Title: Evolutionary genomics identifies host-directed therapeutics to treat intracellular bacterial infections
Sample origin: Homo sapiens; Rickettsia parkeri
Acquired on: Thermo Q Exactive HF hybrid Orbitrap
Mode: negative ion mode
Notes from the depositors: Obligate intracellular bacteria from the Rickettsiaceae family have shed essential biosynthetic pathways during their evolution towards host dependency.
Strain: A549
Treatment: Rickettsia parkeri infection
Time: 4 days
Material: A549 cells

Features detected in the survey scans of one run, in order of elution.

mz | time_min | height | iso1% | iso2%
1026.8356 | 11.67 | 3.1e5 | 82 | -
933.7276 | 11.69 | 1.1e6 | - | -
1052.8508 | 11.69 | 3.1e5 | 63 | -
243.9528 | 11.72 | 3.4e5 | - | -
921.7146 | 11.72 | 2.5e5 | - | -
508.3497 | 11.79 | 3.9e5 | - | -
920.7143 | 11.80 | 3.7e5 | - | -
1002.8106 | 11.80 | 4.2e5 | - | -
873.7041 | 11.81 | 2.3e5 | 71 | -
934.7300 | 11.82 | 8.1e5 | 56 | -
301.7918 | 11.82 | 2.1e5 | - | -
351.2517 | 11.83 | 3.5e5 | - | -
665.5368 | 11.83 | 2.4e5 | - | -
1002.8302 | 11.86 | 6.8e5 | 64 | 25
976.8205 | 11.86 | 4.4e5 | 71 | -
472.2402 | 11.87 | 4.3e5 | - | -
975.8172 | 11.87 | 2.5e5 | - | -
419.2393 | 11.88 | 2.1e5 | - | -
1028.8514 | 11.88 | 5.5e5 | 75 | -
974.9132 | 11.89 | 1.9e5 | - | -
1078.8630 | 11.93 | 2.1e5 | 82 | -
405.3039 | 11.93 | 2.9e5 | - | -
519.1493 | 11.93 | 2.0e5 | - | -
607.4587 | 11.94 | 1.9e5 | - | -
393.1718 | 11.95 | 5.0e5 | - | -
383.1434 | 11.95 | 2.0e5 | - | -
1054.8661 | 11.95 | 4.8e5 | - | -
1080.8818 | 11.95 | 4.1e5 | 63 | -
382.1305 | 11.96 | 3.2e5 | - | -
301.7909 | 11.96 | 3.0e5 | - | -
977.7636 | 11.96 | 2.6e5 | 69 | -
581.5269 | 11.97 | 3.2e5 | 37 | -
609.5581 | 11.97 | 3.0e5 | 42 | -
1106.8955 | 11.97 | 2.5e5 | 72 | -
586.3274 | 11.97 | 2.4e5 | - | -
367.2440 | 11.98 | 1.4e6 | - | -
519.4062 | 11.98 | 7.0e5 | - | -
269.2123 | 11.98 | 2.9e5 | - | -
340.2117 | 11.98 | 1.8e5 | - | -
1002.8096 | 11.99 | 1.1e6 | 50 | -
